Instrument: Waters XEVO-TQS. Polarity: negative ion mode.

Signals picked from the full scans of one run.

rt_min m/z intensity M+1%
4.59 62.083 1.0e7 -
4.59 60.866 6.4e6 -
4.59 60.930 6.0e6 -
4.59 172.809 5.7e6 -
4.59 126.189 2.6e6 -
4.59 124.204 2.5e6 -
4.59 169.415 2.4e6 -
4.59 137.011 2.1e6 -
4.59 223.973 1.8e6 -
4.62 62.019 1.3e7 -
4.62 61.827 9.3e6 -
4.62 61.571 7.9e6 -
4.62 283.267 2.8e6 -
4.62 297.482 2.1e6 -
4.62 173.385 1.8e6 -
4.62 96.858 1.5e6 -
4.66 515.619 3.1e7 -
4.66 515.876 3.1e7 -
4.66 515.940 2.8e7 -
4.66 516.004 2.7e7 -
4.66 516.068 2.1e7 -
4.66 516.132 1.9e7 -
4.66 516.388 1.8e7 -
4.66 516.324 1.7e7 -
4.66 516.196 1.5e7 -
4.66 516.644 1.5e7 -
4.66 516.580 1.3e7 -
4.66 513.571 1.2e7 -
4.66 516.516 1.2e7 -
4.66 516.964 8.2e6 -
4.66 60.610 7.7e6 -
4.66 60.674 7.6e6 -
4.66 60.802 6.8e6 -
4.66 135.282 3.1e6 -
4.66 310.736 2.6e6 -
4.66 283.395 2.1e6 -
4.66 213.215 1.7e6 -
4.69 513.635 2.8e7 -
4.69 516.260 1.5e7 -
4.69 60.738 7.3e6 -
4.69 61.315 6.3e6 -
4.69 61.122 6.0e6 -
4.69 61.058 5.8e6 -
4.69 123.563 2.8e6 -
4.69 125.933 2.3e6 -
4.69 334.811 2.2e6 -
4.76 512.802 1.2e7 -
4.76 513.507 6.3e6 -
4.76 310.928 2.1e6 -
4.79 512.034 2.6e7 -
4.79 512.226 2.6e7 -
4.79 512.098 2.5e7 -
4.79 512.162 2.5e7 -
4.79 512.354 2.4e7 -
4.79 512.418 2.4e7 -
4.79 511.970 2.1e7 -
4.79 512.610 1.7e7 -
4.79 512.738 1.4e7 -
4.79 293.320 1.2e7 -
4.79 293.128 1.2e7 -
4.79 292.936 1.0e7 -
4.79 293.448 9.9e6 -
4.79 292.872 9.9e6 -
4.79 292.744 8.3e6 -
4.79 513.379 8.1e6 -
4.79 513.251 6.9e6 -
4.79 236.395 4.8e6 -
4.79 221.347 4.6e6 -
4.79 235.819 4.2e6 -
4.79 221.411 3.3e6 -
4.79 212.703 2.6e6 -
4.79 511.586 2.3e6 -
4.79 225.510 1.4e6 -
4.83 293.192 1.3e7 -
4.83 293.000 1.1e7 -
4.83 293.256 8.9e6 -
4.83 292.808 8.7e6 -
4.83 292.680 7.8e6 -
4.83 292.615 4.6e6 -
4.83 294.344 4.4e6 -
4.83 235.691 4.4e6 -
4.83 235.627 2.8e6 -
4.83 296.970 2.2e6 -
4.83 189.842 1.6e6 -
4.86 511.842 2.1e7 -
4.86 512.546 1.8e7 -
4.86 512.866 1.3e7 -
4.86 512.930 1.3e7 -
4.86 513.315 8.2e6 -
4.86 236.844 3.7e6 -
4.93 60.610 6.8e6 -
4.93 60.802 6.7e6 -
4.93 95.129 5.9e6 -
4.93 206.299 4.3e6 -
4.93 205.275 3.7e6 -
4.93 60.482 3.1e6 -
4.93 237.100 2.7e6 -
4.93 212.959 1.8e6 -
4.93 311.504 1.7e6 -
4.96 61.827 1.5e7 -
4.96 61.699 1.3e7 -
4.96 61.891 1.3e7 -
4.96 62.019 1.2e7 -
4.96 61.635 9.7e6 -
4.96 60.866 6.8e6 -
4.96 60.994 6.1e6 -
4.96 61.251 5.8e6 -
4.96 61.186 5.2e6 -
4.96 61.379 4.2e6 -
4.96 236.523 3.8e6 -
4.96 313.745 3.3e6 -
4.96 236.587 3.1e6 -
4.96 147.001 2.6e6 -
4.96 233.322 2.4e6 -
5.00 61.763 1.2e7 -
5.00 62.083 1.1e7 -
5.00 62.275 9.4e6 -
5.00 61.507 7.9e6 -
5.00 95.193 7.7e6 -
5.00 95.257 6.5e6 -
5.00 94.745 6.3e6 -
5.00 95.065 5.9e6 -
5.00 60.930 5.9e6 -
5.00 94.809 5.6e6 -
5.00 61.315 4.9e6 -
5.00 94.617 4.7e6 -
5.00 95.321 4.1e6 -
5.00 147.130 3.3e6 -
5.00 147.258 3.0e6 -
5.00 161.730 3.0e6 -
5.00 147.194 2.8e6 -
5.00 126.061 2.8e6 -
5.00 297.290 2.5e6 -
5.00 173.321 2.4e6 -
5.00 187.345 2.4e6 -
5.00 204.314 2.1e6 -
5.00 334.747 2.0e6 -
5.00 125.997 1.8e6 -
5.00 295.561 1.7e6 -
5.03 61.955 1.4e7 -
5.03 136.371 1.2e7 -
5.03 94.681 7.8e6 -
5.03 60.546 5.5e6 -
5.03 161.922 4.3e6 -
5.03 207.964 4.0e6 -
5.03 124.075 2.8e6 -
5.03 187.921 2.2e6 -
5.03 189.394 2.2e6 -
5.03 125.612 2.2e6 -
5.06 498.269 1.6e7 -
5.06 497.885 1.6e7 -
5.06 498.205 1.3e7 -
5.06 498.333 1.2e7 -
5.06 498.397 1.1e7 -
5.06 497.949 1.1e7 -
5.06 497.821 9.7e6 -
5.06 498.077 9.4e6 -
5.06 498.653 7.9e6 -
5.06 169.351 3.9e6 -
5.06 310.992 3.1e6 -
5.06 187.793 2.9e6 -
5.06 313.489 2.5e6 -
5.06 296.201 1.8e6 -
5.06 123.499 1.8e6 -
5.10 207.900 4.3e6 -
5.17 297.802 2.4e6 -
5.20 237.036 3.1e6 -
5.23 232.489 9.7e6 -
5.23 322.966 4.7e6 -
5.23 162.114 4.6e6 -
5.23 236.459 3.8e6 -
5.23 159.425 3.2e6 -
5.23 764.146 2.8e6 -
5.27 207.516 5.3e6 -
5.27 766.131 4.3e6 -
5.27 766.451 4.2e6 -
5.27 236.908 4.1e6 -
5.27 276.864 4.1e6 -
5.27 236.587 3.5e6 -
5.27 762.290 3.4e6 -
5.27 313.233 2.7e6 -
5.27 172.745 2.1e6 -
5.30 61.891 1.3e7 -
5.30 62.147 1.2e7 -
5.30 766.707 4.1e6 -
5.30 187.729 3.9e6 -
5.30 225.638 3.9e6 -
5.30 187.857 3.8e6 -
5.30 208.284 3.3e6 -
5.30 159.361 3.2e6 -
5.30 296.521 3.1e6 -
5.30 226.214 3.1e6 -
5.30 767.219 3.1e6 -
5.30 762.802 2.8e6 -
5.30 187.601 2.8e6 -
5.30 297.226 2.8e6 -
5.30 313.617 2.7e6 -
5.30 160.257 2.6e6 -
5.34 136.307 2.0e7 -
5.34 206.107 9.0e6 -
5.34 61.507 8.2e6 -
5.34 136.499 7.1e6 -
5.34 60.866 5.8e6 -
5.34 207.836 4.9e6 -
5.34 206.299 4.8e6 -
5.34 767.411 4.3e6 -
5.34 221.924 4.2e6 -
5.34 762.994 3.9e6 -
5.34 223.333 3.7e6 -
5.34 189.650 3.4e6 -
5.34 125.740 3.0e6 -
5.34 125.933 2.9e6 -
5.34 114.918 2.9e6 -
5.34 310.736 2.8e6 -
5.34 207.324 2.7e6 -
5.34 161.794 2.7e6 -
5.34 767.283 2.6e6 -
5.34 313.297 2.6e6 -
5.34 762.610 2.6e6 -
5.34 296.073 2.3e6 -
5.34 137.268 2.2e6 -
5.37 136.371 1.7e7 -
5.37 205.787 1.2e7 -
5.37 205.851 1.2e7 -
5.37 205.915 1.2e7 -
5.37 136.435 1.1e7 -
5.37 203.802 1.0e7 -
5.37 205.531 1.0e7 -
5.37 205.979 9.9e6 -
5.37 205.595 8.6e6 -
5.37 203.994 8.6e6 -
5.37 203.482 7.9e6 -
5.37 61.058 7.5e6 -
5.37 203.546 7.1e6 -
5.37 205.403 6.4e6 -
5.37 766.323 5.9e6 -
5.37 62.339 5.6e6 -
5.37 221.860 5.5e6 -
5.37 189.778 5.2e6 -
5.37 123.947 5.1e6 -
5.37 189.842 5.0e6 -
5.37 125.805 4.5e6 -
5.37 207.580 4.4e6 -
5.37 208.092 4.3e6 -
5.37 206.363 4.2e6 -
5.37 124.011 4.2e6 -
5.37 61.251 4.2e6 -
5.37 126.125 4.1e6 -
5.37 311.248 4.0e6 -
5.37 221.732 3.9e6 -
5.37 226.086 3.8e6 -
5.37 315.538 3.6e6 -
5.37 188.113 3.6e6 -
5.37 226.022 3.6e6 -
5.37 226.150 3.5e6 -
5.37 224.293 3.5e6 -
5.37 187.921 3.4e6 -
5.37 124.204 3.4e6 -
5.37 125.676 3.4e6 -
5.37 189.970 3.4e6 -
5.37 221.668 3.3e6 -
5.37 767.027 3.2e6 -
5.37 310.800 3.1e6 -
5.37 312.977 3.1e6 -
5.37 123.563 3.1e6 -
5.37 125.612 3.0e6 -
5.37 207.388 3.0e6 -
5.37 311.376 2.9e6 -
5.37 189.458 2.9e6 -
5.37 125.484 2.9e6 -
5.37 315.346 2.9e6 -
5.37 126.253 2.8e6 -
5.37 114.726 2.8e6 -
5.37 188.177 2.7e6 -
5.37 296.457 2.5e6 -
5.37 312.785 2.5e6 -
5.37 322.774 2.5e6 -
5.37 207.068 2.4e6 -
5.37 94.489 2.3e6 -
5.37 325.655 2.1e6 -
5.40 205.723 1.2e7 -
5.40 205.659 1.1e7 -
5.40 206.043 1.1e7 -
5.40 62.211 1.1e7 -
5.40 203.674 1.1e7 -
5.40 203.610 1.1e7 -
5.40 62.275 1.0e7 -
5.40 203.738 9.9e6 -
5.40 203.866 9.7e6 -
5.40 223.909 9.2e6 -
5.40 203.930 9.1e6 -
5.40 204.058 8.0e6 -
5.40 206.171 7.8e6 -
5.40 204.186 7.8e6 -
5.40 205.467 7.7e6 -
5.40 206.235 7.6e6 -
5.40 133.233 7.5e6 -
5.40 223.845 6.6e6 -
5.40 60.738 6.2e6 -
5.40 133.297 5.8e6 -
5.40 203.354 5.8e6 -
5.40 203.418 5.4e6 -
5.40 123.819 5.3e6 -
5.40 224.165 5.1e6 -
5.40 207.644 5.1e6 -
5.40 189.906 5.1e6 -
5.40 204.250 5.0e6 -
5.40 208.028 4.6e6 -
5.40 95.193 4.5e6 -
5.40 123.883 4.5e6 -
5.40 207.708 4.4e6 -
5.40 189.714 4.3e6 -
5.40 766.259 4.3e6 -
5.40 61.315 4.1e6 -
5.40 190.034 4.0e6 -
5.40 189.586 3.9e6 -
5.40 762.162 3.7e6 -
5.40 187.537 3.7e6 -
5.40 187.793 3.6e6 -
5.40 225.510 3.6e6 -
5.40 190.098 3.4e6 -
5.40 767.091 3.4e6 -
5.40 766.835 3.4e6 -
5.40 767.155 3.4e6 -
5.40 225.382 3.2e6 -
5.40 126.061 3.2e6 -
5.40 766.899 2.9e6 -
5.40 764.210 2.6e6 -
5.44 62.083 1.4e7 -
5.44 223.525 6.9e6 -
5.44 223.717 6.5e6 -
5.44 224.037 6.3e6 -
5.44 223.589 6.1e6 -
5.44 224.101 5.9e6 -
5.44 225.830 5.2e6 -
5.44 225.766 4.7e6 -
5.44 123.755 4.6e6 -
5.44 223.461 4.6e6 -
5.44 225.702 4.4e6 -
5.44 124.075 4.3e6 -
5.44 225.574 3.9e6 -
5.44 223.268 3.9e6 -
5.44 123.691 3.8e6 -
5.44 762.482 3.5e6 -
5.44 190.162 3.5e6 -
5.44 222.180 3.2e6 -
5.44 294.280 2.7e6 -
5.47 498.205 1.3e7 -
5.47 498.269 1.2e7 -
5.47 498.589 7.8e6 -
5.47 223.781 6.7e6 -
5.47 205.339 6.1e6 -
5.47 766.195 5.6e6 -
5.47 223.973 5.5e6 -
5.47 221.604 4.4e6 -
5.47 223.397 4.2e6 -
5.47 221.475 4.1e6 -
5.47 766.387 3.7e6 -
5.47 766.579 3.5e6 -
5.47 187.665 3.3e6 -
5.47 764.722 2.6e6 -
5.51 290.887 6.3e6 -
5.51 291.271 5.0e6 -
5.51 221.988 4.7e6 -
5.51 221.540 3.7e6 -
5.51 766.515 3.5e6 -
5.51 123.499 3.2e6 -
5.51 292.423 2.8e6 -
5.54 291.015 7.7e6 -
5.54 223.653 6.9e6 -
5.54 290.695 6.7e6 -
5.54 291.143 6.4e6 -
5.54 290.951 6.4e6 -
5.54 291.335 6.3e6 -
5.54 290.823 6.0e6 -
5.54 290.759 5.5e6 -
5.54 221.796 5.0e6 -
5.54 291.463 4.8e6 -
5.54 291.399 4.7e6 -
5.54 290.630 4.6e6 -
5.54 225.894 4.6e6 -
5.54 207.772 4.3e6 -
5.54 225.958 4.0e6 -
5.54 281.090 3.2e6 -
5.54 292.487 3.1e6 -
5.54 203.290 3.0e6 -
5.57 291.207 5.8e6 -
5.57 291.079 5.4e6 -
5.57 225.318 3.9e6 -
5.57 205.275 3.1e6 -
5.57 280.898 2.9e6 -
5.57 206.876 2.6e6 -
5.57 280.706 2.5e6 -
5.64 276.992 7.1e6 -
5.64 276.928 5.9e6 -
5.64 276.864 5.0e6 -
5.64 315.282 4.0e6 -
5.64 227.110 3.9e6 -
5.64 766.643 3.7e6 -
5.64 292.872 3.0e6 -
